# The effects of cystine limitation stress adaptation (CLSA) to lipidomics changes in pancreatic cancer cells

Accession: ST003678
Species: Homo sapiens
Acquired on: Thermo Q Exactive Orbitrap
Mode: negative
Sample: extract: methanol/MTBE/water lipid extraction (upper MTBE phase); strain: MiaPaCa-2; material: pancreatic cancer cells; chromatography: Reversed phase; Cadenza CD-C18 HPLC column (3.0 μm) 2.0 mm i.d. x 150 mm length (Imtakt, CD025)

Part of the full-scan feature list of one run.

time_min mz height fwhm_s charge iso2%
19.85 906.629 1.3e6 8 - -
19.85 864.619 1.1e6 8 1 -
19.85 792.521 8.4e5 8 - -
19.89 724.532 9.0e7 12 1 13
19.89 792.558 6.4e6 16 1 12
19.89 760.535 1.2e6 7 - -
19.89 1262.045 1.2e6 8 - -
19.89 1288.058 8.8e5 8 - -
19.89 868.614 5.8e5 19 1 -
19.92 582.512 1.3e8 11 1 8
19.92 750.550 7.9e7 10 1 14
19.92 536.501 1.9e6 11 1 -
19.92 650.500 1.0e6 11 - -
19.92 818.536 8.4e5 17 1 -
19.97 898.585 1.3e6 11 - -
19.99 830.596 1.7e8 13 1 13
19.99 840.618 1.4e6 12 1 -
19.99 770.568 1.0e6 10 - -
20.03 790.544 2.1e7 9 1 -
20.03 887.571 5.2e6 11 1 12
20.03 766.544 3.6e6 11 1 -
20.06 608.527 1.3e6 9 - -
20.08 854.598 8.3e6 10 1 -
20.08 818.575 6.5e5 9 - -
20.11 674.518 2.3e6 15 1 -
20.11 698.518 1.9e6 13 1 -
20.11 736.531 1.2e6 8 - -
20.14 673.486 1.4e6 12 1 -
20.16 804.581 3.9e8 13 1 14
20.16 814.601 3.8e6 11 1 15
20.16 812.548 2.1e6 10 1 -
20.16 872.570 1.7e6 15 1 -
20.16 805.313 1.4e6 13 1 -
20.16 849.557 8.5e5 6 1 -
20.19 748.533 1.6e6 6 1 -
20.19 744.556 1.2e6 15 - -
20.19 803.835 7.2e5 14 - -
20.21 762.548 1.0e6 21 1 -
20.21 802.601 7.5e5 6 - -
20.21 726.545 7.0e5 17 - -
20.24 856.614 6.2e6 13 1 17
20.26 778.566 1.8e8 10 1 12
20.26 774.535 2.0e6 12 1 -
20.26 647.468 7.9e5 16 - -
20.26 838.604 7.4e5 9 - -
20.32 700.533 5.5e6 9 1 -
20.32 846.555 1.3e6 11 1 -
20.36 581.528 1.5e7 11 1 -
20.36 913.586 6.6e6 11 1 -
20.36 776.588 5.0e6 8 - -
20.36 724.532 4.4e6 11 1 -
20.36 738.548 2.1e6 13 1 -
20.36 764.565 1.4e6 11 1 -
20.36 822.569 5.9e5 11 - -
20.40 750.575 8.2e6 14 1 -
20.40 736.532 2.8e6 11 1 -
20.40 866.633 2.1e6 14 - -
20.40 746.537 6.0e5 13 - -
20.45 934.652 3.4e6 11 1 -
20.45 734.375 3.2e6 11 - -
20.45 810.532 1.3e6 23 1 -
20.45 715.574 7.0e5 9 - -
20.49 742.543 1.1e8 15 1 12
20.49 775.602 2.4e7 13 1 -
20.49 838.567 6.8e6 11 1 -
20.49 887.571 5.1e6 11 1 -
20.49 833.606 7.5e5 21 - -
20.54 766.545 9.2e7 13 1 12
20.54 792.558 2.3e7 10 1 13
20.54 834.531 8.4e5 10 - -
20.58 584.527 1.2e7 13 1 11
20.58 840.619 1.1e7 10 1 14
20.58 864.618 2.4e6 13 1 -
20.61 716.527 1.8e8 12 1 11
20.61 686.518 8.0e5 13 1 -
20.66 726.548 4.3e6 20 1 12
20.66 769.560 2.4e6 23 1 -
20.66 784.516 2.0e6 10 1 -
20.66 889.585 1.3e6 17 1 -
20.71 774.550 1.6e7 11 1 22
20.71 690.512 1.1e7 11 1 9
20.71 792.583 7.5e6 11 - -
20.71 866.634 2.5e6 18 1 -
20.71 714.548 7.3e5 11 - -
20.71 762.572 6.2e5 11 - -
20.74 750.550 3.1e7 9 1 -
20.74 738.548 3.4e6 9 1 -
20.74 764.565 2.2e6 12 1 -
20.74 908.644 1.6e6 15 1 -
20.74 853.651 9.5e5 17 1 -
20.79 814.602 3.2e6 15 1 -
20.82 844.614 1.5e7 12 1 17
20.82 856.614 7.6e6 13 1 15
20.82 772.600 5.6e6 10 1 13
20.82 882.629 4.1e6 15 1 18
20.82 814.565 2.8e6 13 1 15
20.82 838.604 2.0e6 12 1 -
20.82 145.052 1.7e6 106 - -
20.82 901.587 1.1e6 10 1 -
20.82 780.558 7.6e5 18 1 -
20.82 687.549 6.1e5 9 - -
20.86 778.581 1.2e7 10 1 15
20.86 596.527 8.7e6 10 1 -
20.86 741.324 8.6e6 10 1 -
20.86 724.334 2.7e6 10 1 -
20.86 688.532 2.4e6 13 1 -
20.86 724.533 2.1e6 10 1 -
20.86 637.508 1.7e6 10 1 -
20.86 173.046 1.5e6 10 - -
20.86 273.098 6.4e5 16 - -
20.86 157.051 6.4e5 24 - -
20.91 742.543 3.8e7 11 1 11
20.91 863.572 3.6e7 13 1 16
20.91 818.596 2.2e7 18 1 16
20.91 788.586 1.8e7 11 1 -
20.91 584.527 3.9e6 8 1 -
20.91 231.932 1.5e6 11 - -
20.91 810.531 5.8e5 13 1 -
21.00 837.557 5.2e6 11 1 17
21.00 568.533 7.2e5 11 - -
21.03 752.566 6.8e7 11 1 12
21.03 776.564 1.9e7 13 1 -
21.03 775.555 1.3e7 11 - -
21.03 816.617 1.1e7 15 1 -
21.03 889.587 3.6e6 13 1 15
21.03 820.552 8.6e5 11 1 -
21.07 762.571 1.6e7 12 1 -
21.07 730.543 2.0e6 18 - -
21.09 788.550 4.3e7 15 1 13
21.13 840.619 8.2e6 11 1 18
21.13 792.580 3.6e6 8 1 34
21.13 866.634 2.1e6 11 1 17
21.13 821.600 7.0e5 27 - -
21.16 777.618 1.0e6 9 - -
21.21 790.602 9.7e7 17 1 12
21.21 762.535 3.0e6 11 1 -
21.21 779.585 1.8e6 12 1 -
21.21 858.590 1.7e6 14 1 -
21.21 814.564 9.9e5 13 1 -
21.24 756.561 5.1e6 14 1 11
21.24 882.629 2.4e6 11 1 -
21.24 749.540 7.8e5 11 - -
21.27 750.550 2.8e7 9 1 -
21.27 768.560 1.4e7 11 1 14
21.27 726.548 6.3e6 15 1 -
21.34 764.587 1.3e8 12 1 12
21.34 780.558 6.8e5 8 1 -
21.36 832.573 2.3e6 12 1 13
21.41 700.533 3.6e7 10 1 -
21.41 789.617 6.2e5 12 - -
21.41 820.591 5.8e5 10 - -
21.44 730.543 1.6e7 11 1 12
21.44 768.522 8.5e5 13 1 -
21.50 728.564 9.4e6 15 1 9
21.55 778.581 1.8e7 13 1 14
21.55 674.518 2.9e6 15 1 -
21.55 740.564 1.0e6 13 1 -
21.55 704.527 7.9e5 13 - -
21.61 752.566 3.0e7 11 1 12
21.61 858.629 2.4e7 14 1 16
21.61 521.458 7.9e5 23 1 -
21.61 231.932 6.2e5 11 - -
21.61 820.552 6.0e5 11 - -
21.66 794.576 1.8e7 10 1 13
21.66 806.595 7.0e5 14 1 -
21.69 702.548 4.7e7 17 1 10
21.72 770.537 1.3e6 20 1 -
21.72 1176.766 8.6e5 24 1 -
21.78 610.545 2.7e7 13 1 9
21.78 768.560 3.3e6 11 1 -
21.78 778.606 1.9e6 11 - -
21.78 884.644 1.0e6 17 1 16
21.78 802.603 5.9e5 13 1 -
21.83 676.533 4.8e6 13 1 20
21.83 820.591 1.6e6 13 1 16
21.87 832.612 9.8e7 15 1 14
21.87 829.649 3.1e6 11 1 14
21.87 900.601 2.3e6 19 1 19
21.87 766.581 1.6e6 11 1 9
21.87 714.549 6.8e5 11 1 -
21.90 868.650 4.9e6 14 1 18
21.90 842.635 2.0e6 14 1 13
21.90 802.566 5.9e5 17 1 -
22.01 806.596 4.8e7 13 1 13
22.01 728.564 2.4e6 23 - -
22.01 1014.716 1.2e6 26 1 22
22.05 770.576 1.3e7 13 1 13
22.05 855.666 9.3e6 26 1 15
22.05 778.580 3.5e6 11 1 -
22.05 752.565 2.5e6 15 1 -
22.05 874.585 1.4e6 13 1 15
22.10 804.619 1.9e6 23 1 -
22.10 231.932 1.2e6 12 - -
22.16 762.407 3.4e6 13 1 -
22.16 794.575 1.2e6 13 - -
22.16 782.575 7.0e5 13 1 12
22.21 1261.819 1.3e6 13 1 -
22.21 626.550 1.2e6 13 - -
22.21 962.685 7.1e5 16 1 -
22.21 826.645 5.8e5 13 - -
